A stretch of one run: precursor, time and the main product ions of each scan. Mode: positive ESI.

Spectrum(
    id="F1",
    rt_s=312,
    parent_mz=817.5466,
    peakList={163.1133: 5.5, 219.1753: 12.3, 470.2312: 4.5, 526.2877: 5.8, 576.2704: 13.4, 632.3353: 21.8, 688.3962: 52.9, 744.4573: 12.7, 800.5089: 7.2, 817.5546: 100.0}
)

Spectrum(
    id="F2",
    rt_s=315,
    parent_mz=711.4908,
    peakList={59.0625: 7.7, 184.0692: 2.2, 217.0211: 4.2, 253.0961: 1.3, 458.4472: 1.8, 492.4765: 2.4, 514.4593: 14.6, 638.4564: 5.5, 697.5224: 6.5, 711.4884: 100.0}
)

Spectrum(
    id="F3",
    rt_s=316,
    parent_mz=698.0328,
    peakList={514.4590: 69.4, 515.4613: 16.8, 638.4473: 100.0, 639.4529: 24.1}
)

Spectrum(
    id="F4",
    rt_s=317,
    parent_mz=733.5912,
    peakList={184.0733: 35.6, 675.5411: 100.0, 733.5896: 20.1}
)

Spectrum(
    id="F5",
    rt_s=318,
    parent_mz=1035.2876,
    peakList={514.4594: 22.0, 515.4553: 5.3, 638.4638: 25.0, 697.5240: 100.0, 698.5197: 40.6, 698.5615: 7.7, 975.4415: 18.2, 1035.2881: 41.6}
)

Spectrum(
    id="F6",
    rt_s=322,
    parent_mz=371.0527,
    peakList={59.0643: 15.8, 116.9685: 28.8, 134.9791: 8.9, 162.9494: 12.4, 195.0370: 68.5, 262.2526: 8.7, 268.9494: 10.4, 329.0102: 16.1, 361.7528: 11.2, 371.0536: 100.0}
)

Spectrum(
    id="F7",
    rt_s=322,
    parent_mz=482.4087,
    peakList={89.0616: 4.3, 133.0899: 14.8, 225.0407: 6.8, 283.1741: 62.5, 465.3776: 19.4, 482.4021: 100.0}
)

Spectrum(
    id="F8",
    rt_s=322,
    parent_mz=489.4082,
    peakList={59.0620: 29.4, 195.0364: 9.9, 237.0730: 10.6, 237.0829: 13.1, 295.1305: 17.0, 487.8414: 9.4, 489.4053: 100.0}
)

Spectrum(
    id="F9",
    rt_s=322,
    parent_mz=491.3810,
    peakList={59.0624: 67.9, 116.9678: 3.6, 491.3807: 100.0}
)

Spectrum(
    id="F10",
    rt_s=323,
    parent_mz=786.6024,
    peakList={184.0720: 19.6, 648.4580: 2.1, 728.5233: 36.4, 786.5948: 100.0}
)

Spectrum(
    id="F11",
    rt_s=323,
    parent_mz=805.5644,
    peakList={184.0712: 10.3, 540.4794: 16.3, 540.5028: 7.4, 664.4462: 6.4, 664.4865: 25.3, 665.4650: 5.5, 723.5411: 100.0, 723.5709: 31.6, 802.5059: 12.1, 802.5342: 6.1}
)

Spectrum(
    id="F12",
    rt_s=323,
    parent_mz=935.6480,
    peakList={472.2355: 12.3, 637.2970: 23.8, 676.3587: 14.7, 694.3500: 19.8, 723.5259: 15.2, 732.4223: 53.5, 749.4297: 38.7, 862.5532: 16.6, 900.5854: 22.6, 935.6355: 100.0}
)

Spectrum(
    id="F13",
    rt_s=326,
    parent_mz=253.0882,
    peakList={59.0633: 42.1, 116.9684: 66.5, 134.9784: 4.9, 195.0372: 100.0, 253.0917: 9.9}
)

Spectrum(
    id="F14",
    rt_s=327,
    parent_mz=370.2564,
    peakList={104.1090: 2.9, 162.9467: 11.7, 180.9557: 6.3, 184.0735: 4.3, 222.0181: 8.8, 262.2536: 15.7, 353.3435: 3.2, 355.2531: 4.4, 361.2488: 27.2, 370.2566: 100.0}
)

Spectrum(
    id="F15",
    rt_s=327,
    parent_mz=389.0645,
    peakList={116.9681: 28.3, 195.0360: 100.0, 371.0562: 21.3, 389.0649: 6.8}
)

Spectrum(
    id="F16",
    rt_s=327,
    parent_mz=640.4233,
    peakList={116.9667: 12.0, 165.0930: 26.9, 195.0370: 100.0, 429.3737: 30.2, 446.4056: 8.1, 511.1862: 10.4, 622.3210: 5.7, 623.3186: 69.3, 623.3568: 78.9, 640.4283: 76.0}
)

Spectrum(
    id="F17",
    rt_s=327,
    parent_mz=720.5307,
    peakList={184.0729: 7.7, 280.2564: 2.6, 461.7975: 2.6, 500.4702: 4.4, 500.4864: 5.8, 518.4958: 9.0, 621.3472: 29.6, 654.4275: 5.9, 680.4379: 8.0, 720.5284: 100.0}
)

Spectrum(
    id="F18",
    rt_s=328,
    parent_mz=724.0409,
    peakList={540.4758: 100.0, 541.4785: 32.7, 664.4649: 97.8, 665.4674: 31.8, 724.0401: 7.7}
)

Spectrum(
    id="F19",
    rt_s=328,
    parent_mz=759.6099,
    peakList={184.0737: 40.5, 701.5556: 100.0}
)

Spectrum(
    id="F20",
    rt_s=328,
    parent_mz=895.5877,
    peakList={184.0729: 22.3, 701.5563: 100.0, 895.5746: 21.2}
)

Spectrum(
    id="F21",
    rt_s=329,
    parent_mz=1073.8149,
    peakList={583.2609: 10.8, 584.2504: 4.2, 664.4413: 4.8, 664.4663: 16.9, 723.5430: 100.0, 1073.8204: 56.0}
)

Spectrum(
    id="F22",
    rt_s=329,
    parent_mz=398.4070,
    peakList={59.0627: 100.0, 340.3539: 8.7, 381.3428: 6.9, 398.4097: 38.5}
)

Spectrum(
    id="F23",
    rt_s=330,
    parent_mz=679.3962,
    peakList={59.0634: 40.7, 184.0733: 100.0, 185.0758: 15.8, 621.3452: 24.0, 677.2424: 5.6, 677.3480: 4.0}
)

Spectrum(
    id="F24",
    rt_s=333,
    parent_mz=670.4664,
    peakList={119.0850: 18.4, 413.3231: 11.0, 515.3688: 4.3, 519.3641: 4.3, 533.3771: 19.3, 653.4373: 100.0, 670.4670: 48.6}
)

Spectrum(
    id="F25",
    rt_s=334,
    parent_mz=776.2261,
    peakList={266.9999: 7.3, 281.0511: 17.1, 341.0161: 16.6, 355.0681: 42.2, 371.1012: 41.7, 429.0870: 21.6, 445.1212: 22.2, 503.1056: 13.9, 741.1906: 10.1, 776.2307: 100.0}
)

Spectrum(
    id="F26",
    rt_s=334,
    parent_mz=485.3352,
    peakList={59.0625: 2.4, 195.0323: 2.2, 485.3320: 100.0}
)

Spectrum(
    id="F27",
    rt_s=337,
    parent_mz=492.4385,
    peakList={141.1676: 9.9, 149.0210: 10.2, 251.0464: 22.7, 307.1114: 23.0, 363.1708: 62.2, 429.3723: 69.7, 429.3885: 46.9, 447.3471: 21.4, 475.2910: 34.7, 492.4395: 100.0}
)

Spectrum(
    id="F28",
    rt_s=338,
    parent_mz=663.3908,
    peakList={217.0179: 100.0, 469.3276: 6.6, 469.3471: 21.9, 469.3684: 23.3, 495.2623: 7.0, 663.3843: 79.6}
)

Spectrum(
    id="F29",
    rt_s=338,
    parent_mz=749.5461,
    peakList={184.0734: 4.9, 566.4927: 20.7, 652.4793: 1.8, 690.4852: 28.8, 691.5416: 1.6, 691.5750: 9.7, 704.5105: 1.3, 719.5289: 1.3, 749.5559: 100.0}
)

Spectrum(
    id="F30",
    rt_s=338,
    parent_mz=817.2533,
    peakList={59.0638: 9.0, 179.1046: 4.0, 184.0760: 4.0, 195.0395: 1.2, 217.1735: 1.3, 219.1718: 7.1, 759.5679: 5.9, 786.0223: 4.8, 800.5151: 12.6, 817.2576: 100.0}
)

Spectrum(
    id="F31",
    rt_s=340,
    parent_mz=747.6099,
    peakList={184.0734: 49.6, 689.5580: 100.0, 747.6003: 77.9}
)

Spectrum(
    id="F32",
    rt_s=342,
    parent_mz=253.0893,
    peakList={59.0631: 41.9, 116.9684: 62.7, 134.9787: 5.5, 195.0365: 100.0, 253.0903: 10.2}
)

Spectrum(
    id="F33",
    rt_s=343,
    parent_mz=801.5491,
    peakList={203.1431: 5.1, 219.1740: 100.0, 728.4608: 6.2, 784.5240: 32.1, 801.5476: 58.7}
)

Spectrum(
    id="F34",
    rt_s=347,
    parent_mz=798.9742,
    peakList={184.0754: 100.0, 185.0771: 5.7, 217.0190: 23.0, 411.0535: 59.1, 587.0551: 15.1, 605.0738: 64.1, 730.5358: 22.5, 796.0287: 5.9, 798.9641: 11.8}
)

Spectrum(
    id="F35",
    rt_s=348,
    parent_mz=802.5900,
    peakList={219.1749: 100.0, 220.1784: 52.0, 785.5267: 24.0}
)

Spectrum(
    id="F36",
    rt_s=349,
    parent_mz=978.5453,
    peakList={116.9689: 6.0, 195.0368: 100.0, 978.5558: 47.0}
)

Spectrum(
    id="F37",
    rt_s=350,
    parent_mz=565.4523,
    peakList={59.0635: 9.7, 195.0357: 29.1, 310.9948: 6.7, 329.0075: 13.4, 353.0435: 4.6, 371.0550: 100.0, 429.3759: 10.2, 489.3947: 30.1, 550.4289: 5.0, 565.4579: 44.7}
)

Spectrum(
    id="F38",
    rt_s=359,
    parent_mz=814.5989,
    peakList={184.0734: 13.5, 756.5518: 100.0, 814.6046: 18.0}
)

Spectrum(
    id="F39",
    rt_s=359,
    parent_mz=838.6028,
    peakList={184.0738: 12.9, 780.5512: 100.0, 838.6026: 14.3}
)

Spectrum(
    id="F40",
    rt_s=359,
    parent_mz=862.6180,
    peakList={264.2683: 24.1, 502.4992: 9.6, 520.5080: 90.0, 538.5186: 10.6, 682.5566: 4.0, 802.5397: 10.3, 804.5585: 16.7, 844.6086: 100.0, 862.6209: 98.5}
)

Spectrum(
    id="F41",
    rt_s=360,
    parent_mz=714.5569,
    peakList={184.0739: 45.2, 542.4924: 22.6, 573.4866: 37.8, 666.4822: 40.4, 703.5729: 100.0}
)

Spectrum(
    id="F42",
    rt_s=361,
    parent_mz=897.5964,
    peakList={184.0732: 19.3, 703.5734: 100.0, 897.5999: 16.7}
)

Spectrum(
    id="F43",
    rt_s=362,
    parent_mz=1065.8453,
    peakList={184.0729: 14.1, 542.4866: 5.2, 666.4789: 12.0, 703.5718: 100.0, 725.5521: 64.3, 780.5443: 8.3, 1065.8448: 18.5}
)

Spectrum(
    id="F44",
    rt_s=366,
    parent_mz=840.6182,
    peakList={184.0739: 12.5, 782.5660: 100.0, 840.6190: 15.6}
)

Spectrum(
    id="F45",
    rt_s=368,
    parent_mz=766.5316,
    peakList={146.9808: 1.4, 184.0733: 1.8, 561.4886: 2.5, 583.4651: 10.7, 624.5015: 0.6, 625.5073: 3.7, 707.4559: 14.8, 708.5407: 4.4, 728.5075: 0.7, 766.5321: 100.0}
)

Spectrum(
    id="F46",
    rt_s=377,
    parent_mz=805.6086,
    peakList={146.9822: 6.6, 184.0740: 40.7, 600.5020: 7.2, 621.4872: 15.8, 622.4875: 86.3, 745.4791: 14.7, 746.4825: 100.0, 782.5630: 31.9, 783.5620: 6.2, 784.5721: 6.1}
)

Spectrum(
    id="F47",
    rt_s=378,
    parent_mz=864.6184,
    peakList={184.0742: 11.1, 806.5677: 100.0, 864.6191: 15.6}
)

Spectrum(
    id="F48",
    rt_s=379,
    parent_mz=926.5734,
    peakList={184.0735: 10.8, 732.5516: 100.0, 926.5795: 27.4}
)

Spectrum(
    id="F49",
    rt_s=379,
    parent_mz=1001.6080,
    peakList={184.0732: 7.4, 806.5764: 10.1, 807.5704: 100.0, 1001.6022: 24.2}
)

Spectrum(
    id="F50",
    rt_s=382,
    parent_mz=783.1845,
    peakList={125.0002: 6.1, 184.0734: 100.0, 185.0763: 15.5}
)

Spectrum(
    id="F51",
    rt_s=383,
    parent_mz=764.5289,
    peakList={184.0738: 7.2, 579.5320: 37.7, 623.5018: 88.0, 758.5666: 6.6, 764.5321: 100.0}
)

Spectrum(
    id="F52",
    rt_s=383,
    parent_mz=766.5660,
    peakList={184.0737: 29.0, 625.5093: 8.8, 758.5673: 100.0, 766.5706: 61.4}
)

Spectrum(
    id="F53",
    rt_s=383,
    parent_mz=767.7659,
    peakList={184.0738: 28.7, 758.5673: 99.3, 759.5709: 100.0, 760.5744: 10.4}
)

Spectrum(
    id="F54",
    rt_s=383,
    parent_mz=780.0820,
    peakList={184.0736: 50.7, 185.0765: 6.7, 597.4849: 9.5, 721.4753: 14.3, 758.5679: 67.1, 759.5720: 100.0, 760.5737: 48.3}
)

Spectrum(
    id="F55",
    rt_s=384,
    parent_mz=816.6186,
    peakList={184.0735: 14.3, 758.5669: 100.0, 816.6193: 13.6}
)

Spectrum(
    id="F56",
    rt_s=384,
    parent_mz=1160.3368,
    peakList={184.0723: 8.0, 721.4725: 9.9, 758.5698: 71.9, 759.5582: 4.2, 780.5502: 100.0, 781.5513: 15.8, 782.5666: 36.3, 804.5493: 44.9, 1160.3353: 42.4}
)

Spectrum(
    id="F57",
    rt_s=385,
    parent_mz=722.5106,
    peakList={184.0732: 8.0, 185.0747: 2.2, 186.0786: 2.0, 266.2847: 1.6, 359.2567: 22.6, 361.2762: 1.6, 364.2603: 12.7, 482.2680: 1.8, 581.4921: 8.1, 722.5203: 100.0}
)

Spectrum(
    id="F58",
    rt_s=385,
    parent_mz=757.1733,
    peakList={184.0727: 100.0, 185.0772: 9.7, 754.5447: 5.4, 755.5310: 7.0}
)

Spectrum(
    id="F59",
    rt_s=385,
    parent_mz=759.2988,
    peakList={86.0980: 4.4, 125.0006: 9.0, 184.0734: 100.0, 184.9631: 4.0, 185.0759: 24.4, 757.1346: 10.5}
)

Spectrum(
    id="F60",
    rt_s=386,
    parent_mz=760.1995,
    peakList={125.0006: 6.2, 184.0733: 100.0, 185.0763: 34.1, 186.0779: 8.0}
)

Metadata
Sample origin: Homo sapiens
Clinical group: healthy control
Method: positive mode QTOF
Material: fasted plasma
Project: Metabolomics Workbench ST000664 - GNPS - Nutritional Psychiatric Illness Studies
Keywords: Metabolomics Workbench, ST000664, MS analysis
Repository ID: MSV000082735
